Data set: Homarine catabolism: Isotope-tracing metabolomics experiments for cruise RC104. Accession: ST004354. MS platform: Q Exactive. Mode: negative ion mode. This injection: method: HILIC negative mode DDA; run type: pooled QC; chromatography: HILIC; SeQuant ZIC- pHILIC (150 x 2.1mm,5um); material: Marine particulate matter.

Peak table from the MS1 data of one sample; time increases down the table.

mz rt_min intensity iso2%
174.0664 24.41 1.3e5 -
192.0771 24.41 1.1e5 -
61.1154 24.41 1.1e5 -
109.0224 24.41 1.0e5 -
123.0188 24.43 7.4e5 -
61.0171 24.46 3.2e5 -
284.4068 24.46 1.3e5 -
93.0274 24.47 1.4e5 -
357.8835 24.51 1.6e5 -
549.3180 24.51 1.3e5 -
65.9972 24.52 1.3e6 -
434.8432 24.52 1.5e5 -
686.2773 24.52 1.3e5 -
727.7591 24.52 1.1e5 -
196.0721 24.52 1.0e5 -
146.0713 24.52 1.0e5 -
142.0247 24.54 1.4e5 -
140.0342 24.54 1.3e5 -
169.0246 24.54 1.1e5 -
61.1150 24.55 3.8e5 -
172.0619 24.55 1.2e5 -
195.0516 24.55 1.1e5 -
516.3323 24.57 1.3e5 -
85.0281 24.57 1.2e5 -
261.9175 24.57 1.2e5 -
123.0188 24.58 8.4e5 -
221.0675 24.58 1.5e5 -
772.2462 24.58 1.2e5 -
92.0129 24.58 1.1e5 -
354.8918 24.58 1.1e5 -
251.9191 24.60 1.3e5 -
188.0570 24.60 1.2e5 -
802.7422 24.61 2.5e5 -
304.4034 24.61 1.6e5 -
130.0134 24.61 1.5e5 -
153.0408 24.61 1.3e5 -
135.0665 24.61 1.2e5 -
128.0454 24.61 1.2e5 -
207.0517 24.61 1.2e5 -
124.9980 24.61 1.0e5 -
780.7611 24.61 1.0e5 -
213.0730 24.63 1.4e5 -
503.8234 24.63 1.2e5 -
337.8872 24.64 1.8e5 -
410.8663 24.64 1.4e5 -
251.4208 24.64 1.4e5 -
304.9011 24.64 1.3e5 -
674.7780 24.65 1.8e5 -
141.0659 24.65 1.4e5 -
192.0407 24.67 1.0e5 -
97.0394 24.69 1.7e6 -
65.9972 24.69 1.6e6 -
134.0712 24.69 1.4e5 -
144.0291 24.69 1.3e5 -
780.7423 24.69 1.2e5 -
151.0252 24.69 1.1e5 -
114.0378 24.69 1.1e5 -
93.0445 24.69 1.1e5 -
135.0382 24.70 1.1e5 -
176.0570 24.70 1.1e5 -
696.7743 24.72 1.8e5 -
61.1153 24.72 1.5e5 -
527.3302 24.72 1.2e5 -
711.4297 24.72 1.0e5 -
122.0429 24.72 1.0e5 -
397.8592 24.73 2.1e5 -
166.0249 24.73 1.5e5 -
357.8833 24.73 1.2e5 -
601.7993 24.75 3.0e5 -
508.8475 24.75 1.1e5 -
557.8413 24.77 1.5e5 -
746.7529 24.77 1.3e5 -
348.8934 24.77 1.1e5 -
601.8054 24.78 2.8e5 -
694.8050 24.78 2.0e5 -
736.7965 24.78 1.3e5 -
164.9772 24.78 1.3e5 -
311.9063 24.78 1.1e5 -
877.7070 24.80 1.7e5 -
125.9796 24.80 1.5e5 -
780.7602 24.80 1.4e5 -
399.8837 24.80 1.3e5 -
758.7762 24.81 1.1e5 -
322.3934 24.82 1.4e5 -
560.8164 24.82 1.3e5 -
169.0610 24.82 1.1e5 -
143.9904 24.82 1.1e5 -
87.0438 24.84 1.1e5 -
140.0343 24.84 1.0e5 -
273.9251 24.85 1.5e5 -
61.0362 24.85 1.3e5 -
115.0388 24.85 1.1e5 -
683.7738 24.85 1.0e5 -
599.8321 24.87 1.3e5 -
96.0078 24.88 1.9e6 -
80.0241 24.88 1.3e5 -
176.0569 24.88 1.3e5 -
590.8015 24.88 1.0e5 -
100.9980 24.90 9.8e5 -
80.0003 24.90 2.7e5 -
261.9176 24.90 1.6e5 -
504.8600 24.90 1.3e5 -
